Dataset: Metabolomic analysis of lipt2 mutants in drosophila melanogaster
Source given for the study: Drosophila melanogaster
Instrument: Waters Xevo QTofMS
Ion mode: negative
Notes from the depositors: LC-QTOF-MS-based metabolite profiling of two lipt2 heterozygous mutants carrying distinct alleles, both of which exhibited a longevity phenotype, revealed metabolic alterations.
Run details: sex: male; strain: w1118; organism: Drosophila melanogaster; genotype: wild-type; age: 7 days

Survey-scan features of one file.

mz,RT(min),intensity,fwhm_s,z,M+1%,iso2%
129.015,9.09,3.0e0,8,-,-,-
105.014,9.11,4.1e0,5,-,-,-
201.020,9.13,9.1e0,8,-,-,-
91.001,9.13,5.8e0,5,-,-,-
87.042,9.13,4.1e0,7,-,-,-
143.026,9.16,4.1e0,12,-,-,-
157.087,9.17,1.2e1,7,-,-,-
218.008,9.18,1.0e1,7,-,-,-
426.025,9.19,5.1e0,4,-,-,-
203.987,9.19,5.1e0,4,-,-,-
89.023,9.20,8.7e0,15,-,-,-
111.080,9.22,5.1e0,8,-,-,-
157.999,9.22,4.7e0,10,-,-,-
128.958,9.27,1.3e1,22,-,-,-
155.069,9.30,1.0e1,17,-,-,-
188.973,9.35,1.2e1,6,-,-,-
244.156,9.37,5.1e0,8,-,-,-
201.029,9.38,7.6e0,13,-,-,-
70.942,9.39,3.0e0,4,-,-,-
157.088,9.41,9.1e0,11,-,-,-
89.023,9.43,1.1e1,3,-,-,-
142.017,9.44,1.4e1,4,-,-,-
99.049,9.45,4.1e0,5,-,-,-
156.104,9.48,2.0e0,4,-,-,-
102.957,9.50,4.1e0,10,-,-,-
121.033,9.51,5.2e0,9,-,-,-
242.963,9.51,5.1e0,7,-,-,-
300.955,9.51,2.0e0,5,-,-,-
284.094,9.52,2.0e0,8,-,-,-
89.023,9.55,1.0e1,6,-,-,-
218.009,9.57,7.1e0,6,-,-,-
143.020,9.61,1.0e1,5,-,-,-
505.990,9.62,1.3e1,6,-,-,-
154.997,9.64,2.0e0,18,-,-,-
558.901,9.65,2.0e0,4,-,-,-
284.991,9.66,3.3e0,5,-,-,-
188.972,9.67,1.3e1,11,-,-,-
128.961,9.69,1.1e1,12,-,-,-
70.944,9.69,3.0e0,13,-,-,-
111.083,9.71,6.1e0,5,-,-,-
96.962,9.73,9.1e0,6,-,-,-
101.019,9.74,3.0e0,6,-,-,-
505.981,9.76,7.9e0,8,-,-,-
219.004,9.76,3.0e0,6,-,-,-
154.082,9.79,6.1e0,3,-,-,-
87.043,9.80,4.0e0,6,-,-,-
188.974,9.82,1.2e1,5,-,-,-
128.954,9.82,9.6e0,8,-,-,-
91.003,9.83,6.4e0,14,-,-,-
143.027,9.83,4.1e0,8,-,-,-
240.973,9.84,7.1e0,8,-,-,-
243.976,9.86,3.0e0,7,-,-,-
60.018,9.87,1.4e1,3,-,-,-
274.160,9.87,2.0e0,6,-,-,-
284.987,9.88,5.1e0,4,-,-,-
101.029,9.88,2.0e0,11,-,-,-
158.989,9.90,7.6e0,8,-,-,-
201.027,9.93,1.3e1,6,-,-,-
314.972,9.93,3.0e0,6,-,-,-
89.022,9.98,1.1e1,4,-,-,-
87.043,10.01,5.1e0,13,-,-,-
96.968,10.02,6.1e0,6,-,-,-
242.967,10.02,4.1e0,6,-,-,-
188.977,10.03,1.2e1,7,-,-,-
240.969,10.04,8.1e0,10,-,-,-
244.960,10.05,3.5e0,6,-,-,-
154.091,10.05,3.0e0,5,-,-,-
157.087,10.08,8.1e0,7,-,-,-
135.043,10.09,5.1e0,10,-,-,-
103.042,10.09,4.1e0,4,-,-,-
128.005,10.10,6.1e0,7,-,-,-
154.997,10.10,3.0e0,11,-,-,-
223.022,10.11,6.1e0,9,-,-,-
87.048,10.11,3.0e0,4,-,-,-
203.990,10.14,4.1e0,8,-,-,-
115.080,10.15,7.1e0,4,-,-,-
155.071,10.17,7.1e0,8,-,-,-
170.084,10.17,4.1e0,7,-,-,-
102.951,10.19,5.1e0,5,-,-,-
121.029,10.19,4.1e0,8,-,-,-
218.012,10.21,9.8e0,7,-,-,-
115.077,10.22,1.4e1,4,-,-,-
116.971,10.22,5.1e0,4,-,-,-
89.021,10.23,9.1e0,8,-,-,-
209.005,10.25,3.0e0,5,-,-,-
155.075,10.28,1.3e1,8,-,-,-
120.030,10.28,4.6e0,8,-,-,-
224.127,10.28,2.0e0,8,-,-,-
218.007,10.30,1.0e1,6,-,-,-
143.027,10.30,9.6e0,6,-,-,-
299.009,10.31,9.1e0,5,-,-,-
157.087,10.31,6.1e0,8,-,-,-
188.973,10.32,1.1e1,6,-,-,-
87.043,10.35,3.0e0,8,-,-,-
230.137,10.37,9.1e0,6,-,-,-
182.976,10.38,6.1e0,6,-,-,-
224.973,10.38,2.0e0,8,-,-,-
99.044,10.39,4.1e0,6,-,-,-
156.103,10.39,3.0e0,4,-,-,-
103.029,10.40,4.1e0,4,-,-,-
134.867,10.40,2.0e0,8,-,-,-
99.008,10.42,4.1e0,5,-,-,-
102.956,10.43,9.1e0,5,-,-,-
155.066,10.43,6.1e0,4,-,-,-
70.946,10.43,4.1e0,7,-,-,-
60.018,10.45,8.3e0,14,-,-,-
61.016,10.45,3.0e0,4,-,-,-
142.716,10.45,2.0e0,5,-,-,-
101.025,10.47,1.0e1,6,-,-,-
272.107,10.49,8.6e0,6,-,-,-
89.022,10.49,8.1e0,8,-,-,-
142.119,10.49,2.0e0,4,-,-,-
505.997,10.50,7.1e0,4,-,-,-
73.028,10.50,5.1e0,6,-,-,-
274.168,10.50,4.1e0,2,-,-,-
242.143,10.51,1.2e1,5,-,-,-
105.020,10.53,5.1e0,22,-,-,-
96.965,10.57,5.6e0,8,-,-,-
188.973,10.58,1.2e1,12,-,-,-
203.996,10.59,6.1e0,3,-,-,-
155.068,10.59,6.0e0,5,-,-,-
103.040,10.59,4.1e0,5,-,-,-
114.060,10.64,3.0e0,4,-,-,-
70.946,10.65,3.0e0,4,-,-,-
170.084,10.65,3.0e0,7,-,-,-
89.023,10.67,1.0e1,8,-,-,-
788.093,10.67,9.1e0,4,-,-,-
382.545,10.68,1.4e1,4,-,-,-
155.070,10.70,5.1e0,4,-,-,-
284.981,10.72,6.1e0,8,-,-,-
96.963,10.74,5.1e0,9,-,-,-
60.016,10.75,1.0e1,6,-,-,-
61.020,10.77,3.9e0,6,-,-,-
244.968,10.78,2.0e0,3,-,-,-
155.070,10.81,9.1e0,3,-,-,-
114.054,10.81,3.0e0,3,-,-,-
103.041,10.81,3.0e0,6,-,-,-
89.021,10.82,1.2e1,6,-,-,-
243.145,10.82,2.0e0,4,-,-,-
158.994,10.84,1.0e1,9,-,-,-
240.973,10.85,8.1e0,7,-,-,-
121.039,10.86,3.0e0,3,-,-,-
218.000,10.88,8.1e0,5,-,-,-
284.994,10.88,4.1e0,8,-,-,-
155.066,10.89,6.1e0,3,-,-,-
116.970,10.89,5.6e0,14,-,-,-
125.041,10.91,6.1e0,6,-,-,-
203.985,10.92,2.0e0,7,-,-,-
89.024,10.94,1.1e1,4,-,-,-
163.081,10.94,1.0e1,6,-,-,-
87.042,10.94,4.1e0,8,-,-,-
99.046,10.95,2.0e0,5,-,-,-
157.995,11.05,5.1e0,3,-,-,-
128.953,11.07,9.1e0,4,-,-,-
96.961,11.07,7.1e0,8,-,-,-
157.087,11.09,9.5e0,6,-,-,-
284.992,11.09,4.1e0,5,-,-,-
101.018,11.09,3.0e0,6,-,-,-
60.018,11.10,1.0e1,10,-,-,-
866.120,11.10,8.1e0,5,-,-,-
102.958,11.12,8.1e0,4,-,-,-
218.009,11.13,8.1e0,6,-,-,-
342.112,11.13,5.1e0,4,-,-,-
125.047,11.14,6.1e0,4,-,-,-
299.010,11.14,5.8e0,4,-,-,-
157.990,11.14,4.1e0,6,-,-,-
101.018,11.15,3.0e0,6,-,-,-
224.126,11.16,5.8e0,6,-,-,-
179.053,11.17,4.1e0,6,-,-,-
96.966,11.19,1.2e1,6,-,-,-
60.022,11.22,7.1e0,10,-,-,-
240.971,11.22,5.1e0,8,-,-,-
158.989,11.23,1.3e1,10,-,-,-
809.143,11.23,1.3e1,6,-,-,-
228.125,11.23,5.1e0,9,-,-,-
132.936,11.23,2.0e0,7,-,-,-
170.083,11.26,3.0e0,5,-,-,-
60.015,11.27,7.1e0,8,-,-,-
898.398,11.29,1.4e1,4,-,-,-
906.375,11.30,7.1e0,3,-,-,-
201.026,11.33,7.1e0,6,-,-,-
105.013,11.33,4.0e0,6,-,-,-
171.094,11.35,6.1e0,4,-,-,-
179.050,11.35,3.0e0,8,-,-,-
191.093,11.36,3.0e0,8,-,-,-
89.026,11.37,1.0e1,4,-,-,-
87.044,11.37,6.1e0,5,-,-,-
157.994,11.38,8.1e0,12,-,-,-
91.003,11.38,8.1e0,18,-,-,-
219.011,11.38,5.1e0,7,-,-,-
59.231,11.38,3.0e0,6,-,-,-
155.070,11.40,1.4e1,10,-,-,-
168.990,11.42,1.2e1,14,-,-,-
157.093,11.43,7.1e0,6,-,-,-
96.961,11.44,5.1e0,8,-,-,-
158.993,11.45,1.0e1,9,-,-,-
206.976,11.45,2.0e0,5,-,-,-
228.160,11.47,4.1e0,5,-,-,-
61.990,11.47,3.0e0,5,-,-,-
224.127,11.48,3.0e0,5,-,-,-
187.006,11.49,3.0e0,5,-,-,-
73.031,11.51,3.0e0,7,-,-,-
89.021,11.55,1.0e1,6,-,-,-
154.084,11.55,6.1e0,4,-,-,-
60.020,11.56,9.1e0,6,-,-,-
103.042,11.56,4.1e0,4,-,-,-
111.082,11.56,3.0e0,4,-,-,-
168.985,11.58,9.1e0,6,-,-,-
168.992,11.59,8.4e0,5,-,-,-
91.003,11.59,8.1e0,5,-,-,-
87.046,11.59,7.1e0,7,-,-,-
104.956,11.61,3.0e0,6,-,-,-
203.986,11.62,3.0e0,5,-,-,-
120.037,11.63,7.1e0,7,-,-,-
223.017,11.64,8.1e0,5,-,-,-
143.024,11.66,7.5e0,8,-,-,-
171.102,11.68,5.1e0,6,-,-,-
101.025,11.69,3.0e0,6,-,-,-
212.976,11.70,4.1e0,6,-,-,-
80.977,11.70,2.0e0,8,-,-,-
89.022,11.71,1.4e1,10,-,-,-
389.184,11.71,2.0e0,6,-,-,-
102.959,11.73,8.1e0,9,-,-,-
87.044,11.75,9.1e0,8,-,-,-
158.989,11.78,9.1e0,10,-,-,-
102.954,11.79,5.2e0,8,-,-,-
161.086,11.80,3.0e0,5,-,-,-
127.999,11.82,5.1e0,5,-,-,-
60.019,11.86,1.1e1,15,-,-,-
284.982,11.86,4.1e0,6,-,-,-
89.025,11.91,7.9e0,10,-,-,-
157.996,11.91,6.1e0,4,-,-,-
128.002,11.92,6.1e0,8,-,-,-
128.957,11.93,1.3e1,5,-,-,-
60.016,11.93,6.1e0,5,-,-,-
59.907,11.93,2.0e0,3,-,-,-
158.995,11.96,7.1e0,8,-,-,-
154.998,11.97,4.1e0,8,-,-,-
153.055,11.98,4.6e0,4,-,-,-
182.983,11.99,9.1e0,7,-,-,-
201.022,11.99,8.1e0,4,-,-,-
105.021,12.00,6.1e0,8,-,-,-
102.952,12.01,6.5e0,5,-,-,-
120.040,12.01,6.1e0,4,-,-,-
91.001,12.03,5.8e0,11,-,-,-
143.020,12.04,5.1e0,6,-,-,-
264.134,12.04,3.0e0,5,-,-,-
70.946,12.05,4.1e0,8,-,-,-
153.051,12.05,4.1e0,6,-,-,-
230.156,12.05,2.0e0,6,-,-,-
155.068,12.06,1.0e1,9,-,-,-
223.019,12.06,9.1e0,8,-,-,-
105.015,12.06,6.0e0,11,-,-,-
116.972,12.06,5.1e0,11,-,-,-
96.968,12.10,5.8e0,7,-,-,-
155.005,12.13,4.1e0,7,-,-,-
120.035,12.14,6.1e0,8,-,-,-
272.185,12.15,1.2e1,9,-,-,-
244.154,12.15,8.1e0,11,-,-,-
128.034,12.15,4.1e0,4,-,-,-
168.987,12.18,1.1e1,5,-,-,-
96.963,12.19,3.2e0,5,-,-,-
100.934,12.21,7.1e0,7,-,-,-
209.161,12.21,2.0e0,5,-,-,-
224.136,12.24,5.1e0,5,-,-,-
104.961,12.24,2.0e0,4,-,-,-
127.999,12.25,1.0e1,6,-,-,-
73.030,12.25,3.0e0,8,-,-,-
393.116,12.26,1.3e1,4,-,-,-
125.041,12.26,4.1e0,11,-,-,-
355.131,12.26,3.0e0,7,-,-,-
105.019,12.27,6.7e0,8,-,-,-
87.044,12.28,8.1e0,3,-,-,-
129.004,12.28,6.1e0,4,-,-,-
111.022,12.28,4.1e0,6,-,-,-
72.944,12.28,4.1e0,6,-,-,-
290.164,12.28,2.0e0,8,-,-,-
115.040,12.33,3.0e0,6,-,-,-
102.956,12.35,1.0e1,6,-,-,-
155.065,12.38,7.1e0,15,-,-,-
113.990,12.38,5.1e0,3,-,-,-
128.007,12.39,7.9e0,8,-,-,-
169.048,12.40,5.1e0,10,-,-,-
99.047,12.40,3.3e0,11,-,-,-
105.017,12.41,8.1e0,5,-,-,-
987.554,12.43,9.1e0,4,-,-,-
116.979,12.43,5.1e0,8,-,-,-
188.970,12.43,3.0e0,8,-,-,-
143.020,12.45,1.0e1,5,-,-,-
129.970,12.45,5.1e0,4,-,-,-
100.932,12.45,4.1e0,12,-,-,-
103.036,12.46,3.0e0,6,-,-,-
184.093,12.47,7.1e0,4,-,-,-
111.078,12.47,4.1e0,8,-,-,-
102.961,12.48,8.9e0,5,-,-,-
91.002,12.48,8.1e0,16,-,-,-
70.943,12.48,2.0e0,10,-,-,-
158.986,12.54,6.1e0,7,-,-,-
143.977,12.54,3.0e0,8,-,-,-
157.996,12.56,4.1e0,5,-,-,-
70.943,12.57,2.0e0,10,-,-,-
115.076,12.59,2.0e0,4,-,-,-
157.080,12.60,4.9e0,4,-,-,-
70.949,12.60,4.6e0,4,-,-,-
60.020,12.61,1.2e1,4,-,-,-
89.022,12.62,1.4e1,11,-,-,-
143.977,12.62,3.0e0,8,-,-,-
102.954,12.63,8.6e0,7,-,-,-
129.973,12.63,2.0e0,7,-,-,-
148.060,12.63,2.0e0,4,-,-,-
397.304,12.66,5.1e0,5,-,-,-
87.043,12.66,5.0e0,8,-,-,-
60.014,12.67,1.0e1,4,-,-,-
143.027,12.67,8.1e0,11,-,-,-
182.987,12.68,1.3e1,16,-,-,-
288.182,12.69,1.4e1,4,-,-,-
128.961,12.69,1.4e1,6,-,-,-
175.108,12.69,3.0e0,3,-,-,-
198.152,12.70,1.4e1,4,-,-,-
157.996,12.75,4.1e0,5,-,-,-
268.115,12.75,3.0e0,4,-,-,-
89.027,12.77,1.0e1,3,-,-,-
116.973,12.77,7.1e0,11,-,-,-
155.006,12.77,5.1e0,5,-,-,-
99.046,12.77,4.1e0,14,-,-,-
185.111,12.77,2.0e0,6,-,-,-
115.079,12.78,5.1e0,7,-,-,-
155.070,12.80,8.1e0,7,-,-,-
70.942,12.80,3.0e0,6,-,-,-
101.024,12.82,7.0e0,5,-,-,-
188.971,12.84,5.1e0,6,-,-,-
61.017,12.89,7.1e0,6,-,-,-
226.144,12.90,7.1e0,8,-,-,-
100.934,12.90,4.1e0,5,-,-,-
102.053,12.90,3.0e0,8,-,-,-
276.981,12.92,2.0e0,6,-,-,-
143.983,12.96,8.6e0,4,-,-,-
511.190,12.96,6.1e0,4,-,-,-
168.986,12.96,5.1e0,3,-,-,-
94.919,12.96,3.0e0,5,-,-,-
70.954,12.96,2.0e0,5,-,-,-
99.040,12.97,2.0e0,4,-,-,-
158.989,12.99,1.0e1,13,-,-,-
91.003,13.02,8.1e0,12,-,-,-
60.016,13.03,1.1e1,9,-,-,-
157.082,13.03,5.1e0,5,-,-,-
274.169,13.04,2.0e0,6,-,-,-
102.956,13.05,1.0e1,6,-,-,-
158.990,13.09,8.6e0,8,-,-,-
218.000,13.09,4.1e0,4,-,-,-
223.024,13.11,7.1e0,6,-,-,-
201.025,13.11,5.1e0,5,-,-,-
290.164,13.12,2.0e0,4,-,-,-
158.985,13.13,1.2e1,6,-,-,-
113.994,13.13,4.2e0,5,-,-,-
61.016,13.13,4.1e0,10,-,-,-
128.957,13.16,1.3e1,4,-,-,-
72.943,13.17,2.0e0,6,-,-,-
105.020,13.19,7.1e0,9,-,-,-
130.946,13.22,5.1e0,8,-,-,-
104.950,13.25,3.0e0,7,-,-,-
116.973,13.26,7.1e0,22,-,-,-
129.974,13.29,3.0e0,4,-,-,-
129.093,13.31,3.0e0,4,-,-,-
60.017,13.32,1.2e1,7,-,-,-
154.090,13.32,5.1e0,5,-,-,-
70.946,13.32,4.1e0,6,-,-,-
171.102,13.32,2.2e0,5,-,-,-
155.069,13.33,8.1e0,13,-,-,-
73.030,13.33,5.1e0,4,-,-,-
223.019,13.34,9.1e0,13,-,-,-
128.000,13.36,9.1e0,5,-,-,-
144.974,13.36,5.1e0,10,-,-,-
91.004,13.38,9.1e0,10,-,-,-
157.990,13.38,6.1e0,5,-,-,-
101.025,13.39,3.0e0,7,-,-,-
146.054,13.40,3.0e0,4,-,-,-
179.059,13.43,6.3e0,9,-,-,-
288.182,13.43,2.0e0,7,-,-,-
102.054,13.43,2.0e0,6,-,-,-
125.045,13.44,6.1e0,9,-,-,-
61.020,13.44,4.1e0,9,-,-,-
105.014,13.44,2.0e0,8,-,-,-
103.036,13.45,5.1e0,8,-,-,-
125.041,13.46,4.1e0,6,-,-,-
359.177,13.47,5.1e0,5,-,-,-
130.081,13.47,2.0e0,6,-,-,-
89.027,13.48,1.3e1,8,-,-,-
217.006,13.50,1.2e1,6,-,-,-
157.083,13.50,6.7e0,8,-,-,-
313.209,13.51,7.1e0,5,-,-,-
143.210,13.51,2.2e0,6,-,-,-
70.952,13.51,2.0e0,4,-,-,-
157.994,13.52,6.1e0,6,-,-,-
83.028,13.52,2.0e0,10,-,-,-
60.017,13.53,1.3e1,32,-,-,-
290.154,13.54,3.0e0,6,-,-,-
223.018,13.57,1.3e1,3,-,-,-
96.964,13.57,6.1e0,7,-,-,-
169.045,13.58,2.0e0,5,-,-,-
